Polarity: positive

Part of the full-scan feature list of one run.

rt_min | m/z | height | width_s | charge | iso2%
7.93 | 156.972 | 1.7e1 | 6 | - | -
7.94 | 154.996 | 2.3e1 | 6 | - | -
7.94 | 112.962 | 1.5e1 | 8 | - | -
7.95 | 102.015 | 1.1e1 | 3 | - | -
7.97 | 101.506 | 6.1e0 | 5 | - | -
7.97 | 111.520 | 1.3e1 | 8 | - | -
7.97 | 114.970 | 1.2e1 | 11 | - | -
7.97 | 116.980 | 7.1e0 | 8 | - | -
7.99 | 241.892 | 1.7e1 | 4 | - | -
7.99 | 182.983 | 1.5e1 | 6 | - | -
7.99 | 145.930 | 1.2e1 | 4 | - | -
8.02 | 149.955 | 6.8e0 | 4 | - | -
8.02 | 110.018 | 3.1e1 | 40 | - | -
8.02 | 111.983 | 3.0e1 | 22 | - | -
8.02 | 100.013 | 8.1e0 | 13 | - | -
8.03 | 113.019 | 9.1e0 | 4 | - | -
8.04 | 112.957 | 1.4e1 | 8 | - | -
8.04 | 113.014 | 1.0e1 | 4 | - | -
8.04 | 126.963 | 7.1e0 | 4 | - | -
8.04 | 112.514 | 7.1e0 | 3 | - | -
8.05 | 102.016 | 1.4e1 | 2 | - | -
8.05 | 137.965 | 6.1e0 | 5 | - | -
8.06 | 171.995 | 2.0e1 | 14 | - | -
8.06 | 169.975 | 1.7e1 | 4 | - | -
8.06 | 144.979 | 5.1e0 | 4 | - | -
8.08 | 158.007 | 3.0e1 | 5 | - | -
8.08 | 149.950 | 6.1e0 | 4 | - | -
8.09 | 156.964 | 1.1e1 | 5 | - | -
8.12 | 176.972 | 7.2e0 | 6 | - | -
8.12 | 243.889 | 6.1e0 | 5 | - | -
8.13 | 112.963 | 2.0e1 | 6 | - | -
8.13 | 113.016 | 6.1e0 | 6 | - | -
8.14 | 158.002 | 2.5e1 | 4 | - | -
8.14 | 112.522 | 9.1e0 | 4 | - | -
8.14 | 131.973 | 9.1e0 | 4 | - | -
8.16 | 145.928 | 1.1e1 | 5 | - | -
8.16 | 391.270 | 7.1e0 | 4 | - | -
8.17 | 115.963 | 1.8e1 | 6 | - | -
8.17 | 169.978 | 1.8e1 | 4 | - | -
8.18 | 149.022 | 1.3e1 | 4 | - | -
8.18 | 102.015 | 1.3e1 | 4 | - | -
8.18 | 242.884 | 6.1e0 | 3 | - | -
8.19 | 184.984 | 1.7e1 | 6 | - | -
8.19 | 303.879 | 9.7e0 | 3 | - | -
8.19 | 142.988 | 7.3e0 | 6 | - | -
8.19 | 223.993 | 5.1e0 | 4 | - | -
8.19 | 117.934 | 8.1e0 | 10 | - | -
8.21 | 115.965 | 2.2e1 | 12 | - | -
8.22 | 154.990 | 2.0e1 | 3 | - | -
8.22 | 156.965 | 1.4e1 | 5 | - | -
8.23 | 114.970 | 1.6e1 | 6 | - | -
8.24 | 112.954 | 1.7e1 | 4 | - | -
8.26 | 275.888 | 1.1e1 | 6 | - | -
8.27 | 193.153 | 1.2e1 | 5 | - | -
8.28 | 241.885 | 1.8e1 | 12 | - | -
8.28 | 112.958 | 1.4e1 | 3 | - | -
8.28 | 126.961 | 8.1e0 | 3 | - | -
8.30 | 102.014 | 1.3e1 | 7 | - | -
8.31 | 228.201 | 4.3e1 | 5 | - | -
8.31 | 175.145 | 1.0e1 | 4 | - | -
8.32 | 182.982 | 1.9e1 | 7 | - | -
8.32 | 100.009 | 7.1e0 | 5 | - | -
8.33 | 110.021 | 2.1e1 | 6 | - | -
8.34 | 111.983 | 3.0e1 | 9 | - | -
8.34 | 156.968 | 1.4e1 | 7 | - | -
8.35 | 139.987 | 2.0e1 | 11 | - | -
8.35 | 250.180 | 1.0e1 | 4 | - | -
8.35 | 154.994 | 2.1e1 | 8 | - | -
8.36 | 145.932 | 1.6e1 | 6 | - | -
8.36 | 101.505 | 5.1e0 | 4 | - | -
8.37 | 111.520 | 1.2e1 | 20 | - | -
8.37 | 112.520 | 9.1e0 | 7 | - | -
8.38 | 175.151 | 7.1e0 | 5 | - | -
8.39 | 165.993 | 9.1e0 | 7 | - | -
8.40 | 158.005 | 2.6e1 | 15 | - | -
8.40 | 129.956 | 6.1e0 | 4 | - | -
8.40 | 100.013 | 5.1e0 | 8 | - | -
8.42 | 139.992 | 1.3e1 | 2 | - | -
8.43 | 130.011 | 1.7e1 | 4 | - | -
8.44 | 117.947 | 1.1e1 | 4 | - | -
8.44 | 153.983 | 6.1e0 | 6 | - | -
8.45 | 142.981 | 6.4e0 | 3 | - | -
8.47 | 139.988 | 2.7e1 | 3 | - | -
8.47 | 159.966 | 1.7e1 | 14 | - | -
8.47 | 143.959 | 1.6e1 | 5 | - | -
8.47 | 102.014 | 1.3e1 | 6 | - | -
8.48 | 126.960 | 6.1e0 | 5 | - | -
8.49 | 130.008 | 2.4e1 | 14 | - | -
8.49 | 145.929 | 1.4e1 | 4 | - | -
8.50 | 100.010 | 7.1e0 | 6 | - | -
8.51 | 158.000 | 2.3e1 | 2 | - | -
8.51 | 112.961 | 1.9e1 | 13 | - | -
8.52 | 113.015 | 1.3e1 | 5 | - | -
8.53 | 291.210 | 5.1e0 | 4 | - | -
8.55 | 303.890 | 1.0e1 | 6 | - | -
8.56 | 111.984 | 2.5e1 | 13 | - | -
8.56 | 169.978 | 1.8e1 | 5 | - | -
8.56 | 102.097 | 8.1e0 | 3 | - | -
8.56 | 110.515 | 6.1e0 | 4 | - | -
8.57 | 127.963 | 7.1e0 | 4 | - | -
8.58 | 100.016 | 1.1e1 | 11 | - | -
8.59 | 182.981 | 1.7e1 | 4 | - | -
8.59 | 169.981 | 1.7e1 | 4 | - | -
8.59 | 113.019 | 9.1e0 | 6 | - | -
8.59 | 301.894 | 5.1e0 | 3 | - | -
8.60 | 142.960 | 9.5e0 | 4 | - | -
8.61 | 114.969 | 1.1e1 | 5 | - | -
8.61 | 126.969 | 7.1e0 | 3 | - | -
8.62 | 139.986 | 1.9e1 | 13 | - | -
8.65 | 113.016 | 1.0e1 | 10 | - | -
8.65 | 208.943 | 5.4e0 | 3 | - | -
8.66 | 258.888 | 1.8e1 | 8 | - | -
8.66 | 101.076 | 6.1e0 | 6 | - | -
8.66 | 100.010 | 5.1e0 | 4 | - | -
8.67 | 115.966 | 2.3e1 | 20 | - | -
8.68 | 156.978 | 1.7e1 | 6 | - | -
8.68 | 265.107 | 1.3e1 | 5 | - | -
8.68 | 112.520 | 1.5e1 | 6 | - | -
8.68 | 110.519 | 5.1e0 | 4 | - | -
8.69 | 111.520 | 1.5e1 | 12 | - | -
8.69 | 171.993 | 1.5e1 | 5 | - | -
8.69 | 101.511 | 5.1e0 | 5 | - | -
8.70 | 158.005 | 2.8e1 | 12 | - | -
8.70 | 187.961 | 6.2e0 | 4 | - | -
8.71 | 270.890 | 5.1e0 | 3 | - | -
8.73 | 112.978 | 7.1e0 | 3 | - | -
8.73 | 184.980 | 1.6e1 | 4 | - | -
8.74 | 243.890 | 1.0e1 | 3 | - | -
8.75 | 154.992 | 1.8e1 | 7 | - | -
8.76 | 147.968 | 5.1e0 | 4 | - | -
8.79 | 111.522 | 1.2e1 | 7 | - | -
8.79 | 186.962 | 4.4e1 | 3 | - | -
8.80 | 101.007 | 6.0e0 | 5 | - | -
8.81 | 115.964 | 2.2e1 | 7 | - | -
8.82 | 171.993 | 1.8e1 | 7 | - | -
8.83 | 169.983 | 1.9e1 | 4 | - | -
8.83 | 114.976 | 6.1e0 | 3 | - | -
8.84 | 111.985 | 2.8e1 | 10 | - | -
8.84 | 102.015 | 1.0e1 | 7 | - | -
8.86 | 158.000 | 2.5e1 | 7 | - | -
8.86 | 156.973 | 1.3e1 | 4 | - | -
8.86 | 243.884 | 7.1e0 | 4 | - | -
8.86 | 110.520 | 6.1e0 | 7 | - | -
8.87 | 143.960 | 1.6e1 | 5 | - | -
8.87 | 126.957 | 7.1e0 | 7 | - | -
8.88 | 112.955 | 1.2e1 | 7 | - | -
8.89 | 111.518 | 1.4e1 | 5 | - | -
8.89 | 117.962 | 1.1e1 | 4 | - | -
8.90 | 182.986 | 1.6e1 | 8 | - | -
8.90 | 125.974 | 5.1e0 | 4 | - | -
8.90 | 303.886 | 1.0e1 | 8 | - | -
8.90 | 102.091 | 5.1e0 | 4 | - | -
8.91 | 115.969 | 2.1e1 | 7 | - | -
8.91 | 114.020 | 5.1e0 | 3 | - | -
8.94 | 334.236 | 1.0e1 | 7 | - | -
8.94 | 153.986 | 8.1e0 | 5 | - | -
8.95 | 102.013 | 9.1e0 | 5 | - | -
8.95 | 102.508 | 5.1e0 | 6 | - | -
8.95 | 112.520 | 1.0e1 | 5 | - | -
8.95 | 265.886 | 5.1e0 | 5 | - | -
8.96 | 144.989 | 5.1e0 | 5 | - | -
8.97 | 159.965 | 1.3e1 | 4 | - | -
8.98 | 113.020 | 1.0e1 | 4 | - | -
8.99 | 111.519 | 1.6e1 | 4 | - | -
8.99 | 275.885 | 1.0e1 | 4 | - | -
8.99 | 140.954 | 5.1e0 | 6 | - | -
9.01 | 158.004 | 3.3e1 | 19 | - | -
9.01 | 113.011 | 9.0e0 | 7 | - | -
9.01 | 129.954 | 6.1e0 | 2 | - | -
9.01 | 116.976 | 5.1e0 | 3 | - | -
9.03 | 115.964 | 2.3e1 | 10 | - | -
9.03 | 241.886 | 2.0e1 | 6 | - | -
9.03 | 143.040 | 9.1e0 | 3 | - | -
9.03 | 140.959 | 6.1e0 | 4 | - | -
9.04 | 184.989 | 1.4e1 | 4 | - | -
9.05 | 140.993 | 1.3e1 | 5 | - | -
9.05 | 101.073 | 5.1e0 | 5 | - | -
9.06 | 297.241 | 8.1e0 | 4 | - | -
9.06 | 143.961 | 1.7e1 | 10 | - | -
9.07 | 112.514 | 1.0e1 | 7 | - | -
9.07 | 149.026 | 8.1e0 | 4 | - | -
9.09 | 790.377 | 1.3e1 | 4 | - | -
9.09 | 171.989 | 1.1e1 | 6 | - | -
9.09 | 126.960 | 9.1e0 | 8 | - | -
9.11 | 404.201 | 4.2e1 | 3 | - | -
9.12 | 486.101 | 2.9e1 | 4 | - | -
9.12 | 419.226 | 3.8e1 | 10 | - | -
9.12 | 263.077 | 6.1e0 | 5 | - | -
9.12 | 213.901 | 5.2e0 | 3 | - | -
9.13 | 267.127 | 3.8e1 | 8 | - | -
9.13 | 113.020 | 9.0e0 | 5 | - | -
9.13 | 101.067 | 6.8e0 | 5 | - | -
9.13 | 102.092 | 5.1e0 | 4 | - | -
9.14 | 425.133 | 2.4e1 | 5 | - | -
9.14 | 171.992 | 1.7e1 | 4 | - | -
9.14 | 199.991 | 9.1e0 | 4 | - | -
9.15 | 466.225 | 3.1e1 | 5 | - | -
9.15 | 110.016 | 2.7e1 | 7 | - | -
9.15 | 177.061 | 5.1e0 | 7 | - | -
9.16 | 121.068 | 3.7e1 | 9 | - | -
